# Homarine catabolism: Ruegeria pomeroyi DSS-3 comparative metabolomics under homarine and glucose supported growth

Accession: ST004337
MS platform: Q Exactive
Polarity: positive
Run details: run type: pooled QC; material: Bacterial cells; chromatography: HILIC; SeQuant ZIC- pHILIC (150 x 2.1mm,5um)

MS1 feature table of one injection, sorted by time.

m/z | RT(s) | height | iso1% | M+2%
128.9536 | 502 | 7.0e4 | - | -
474.8933 | 502 | 2.8e4 | 35 | -
250.1778 | 503 | 2.7e4 | - | -
164.0668 | 504 | 7.3e4 | - | -
180.0444 | 504 | 4.2e4 | - | -
62.9825 | 504 | 3.6e4 | - | -
278.9030 | 504 | 4.4e4 | - | -
216.0664 | 504 | 3.1e4 | - | -
356.8801 | 504 | 2.5e4 | - | -
317.1916 | 504 | 2.0e4 | - | -
60.0673 | 504 | 2.0e4 | - | -
144.9274 | 504 | 1.9e4 | - | -
140.0374 | 504 | 1.7e4 | - | -
125.0380 | 504 | 1.4e4 | - | -
250.0509 | 505 | 1.2e5 | 9 | -
400.8874 | 505 | 5.3e4 | - | -
396.9159 | 505 | 3.3e4 | - | -
119.0834 | 505 | 3.0e4 | - | -
127.0503 | 505 | 2.1e4 | - | -
360.3234 | 505 | 1.6e4 | - | -
78.9563 | 505 | 1.4e4 | - | -
277.0952 | 506 | 2.4e4 | - | -
158.1539 | 506 | 2.2e4 | - | -
275.1034 | 506 | 1.9e4 | - | -
289.1506 | 506 | 1.6e4 | - | -
101.1077 | 506 | 1.6e4 | - | -
107.9671 | 506 | 1.4e4 | - | -
139.1230 | 507 | 4.9e4 | - | -
141.0658 | 507 | 2.5e4 | - | -
332.1853 | 507 | 1.6e4 | - | -
352.9088 | 507 | 1.4e4 | - | -
302.1470 | 507 | 1.4e4 | - | -
218.9364 | 508 | 2.5e4 | - | -
399.8907 | 508 | 1.4e4 | - | -
149.0597 | 509 | 1.9e4 | - | -
306.1812 | 509 | 1.6e4 | - | -
139.0502 | 510 | 9.7e4 | - | -
136.9709 | 510 | 3.9e4 | - | -
159.0764 | 510 | 2.9e4 | - | -
266.0747 | 510 | 2.6e4 | - | -
397.2696 | 510 | 2.2e4 | - | -
140.9590 | 511 | 2.0e4 | - | -
80.1316 | 512 | 1.3e5 | - | -
97.9918 | 512 | 5.2e4 | - | -
96.9222 | 514 | 4.1e4 | - | -
401.8869 | 514 | 1.5e4 | - | -
198.8622 | 514 | 1.5e4 | - | -
117.1137 | 515 | 3.3e4 | - | -
162.0761 | 515 | 2.6e4 | - | -
142.0802 | 515 | 2.2e4 | - | -
166.0644 | 515 | 1.3e4 | - | -
82.9455 | 516 | 6.2e4 | - | -
128.0707 | 516 | 2.7e4 | - | -
469.9380 | 516 | 2.0e4 | - | -
138.9065 | 516 | 2.0e4 | - | -
308.0095 | 516 | 1.8e4 | - | -
552.8705 | 516 | 1.8e4 | - | -
72.0451 | 516 | 1.6e4 | - | -
98.9193 | 516 | 1.6e4 | - | -
351.9910 | 517 | 2.5e4 | - | -
208.1332 | 517 | 1.8e4 | - | -
407.9524 | 517 | 1.6e4 | - | -
192.1118 | 517 | 1.5e4 | - | -
121.9746 | 517 | 1.5e4 | - | -
305.1080 | 518 | 2.1e4 | - | -
289.1756 | 518 | 1.7e4 | - | -
99.0921 | 518 | 1.6e4 | - | -
140.9036 | 518 | 1.6e4 | - | -
383.2175 | 519 | 1.8e4 | - | -
288.2895 | 519 | 1.6e4 | - | -
278.2025 | 519 | 1.4e4 | - | -
294.0324 | 520 | 3.7e4 | - | -
224.1280 | 520 | 2.9e4 | - | -
106.0526 | 520 | 2.6e4 | - | -
292.0355 | 521 | 9.8e4 | - | -
349.9941 | 521 | 4.3e4 | - | -
198.1235 | 521 | 2.2e4 | - | -
126.0529 | 521 | 1.8e4 | - | -
256.2271 | 521 | 1.7e4 | - | -
183.1016 | 521 | 1.7e4 | - | -
178.0330 | 521 | 1.4e4 | - | -
153.0903 | 521 | 5.4e4 | - | -
199.0180 | 521 | 4.2e4 | - | -
203.1025 | 521 | 2.5e4 | - | -
120.0810 | 521 | 2.3e4 | - | -
244.1907 | 521 | 2.1e4 | - | -
722.9765 | 521 | 1.6e4 | - | -
218.0625 | 522 | 9.2e4 | - | -
117.1137 | 522 | 5.9e4 | - | -
176.0390 | 522 | 3.6e4 | - | -
170.1003 | 522 | 2.3e4 | - | -
244.2635 | 522 | 2.0e4 | - | -
191.9990 | 522 | 1.8e4 | - | -
237.1960 | 522 | 1.7e4 | - | -
331.0827 | 523 | 1.3e5 | - | -
258.1174 | 523 | 1.2e5 | 11 | -
200.1120 | 523 | 7.7e4 | - | -
216.1069 | 523 | 3.2e4 | - | -
148.0344 | 523 | 2.1e4 | - | -
192.1747 | 523 | 1.8e4 | - | -
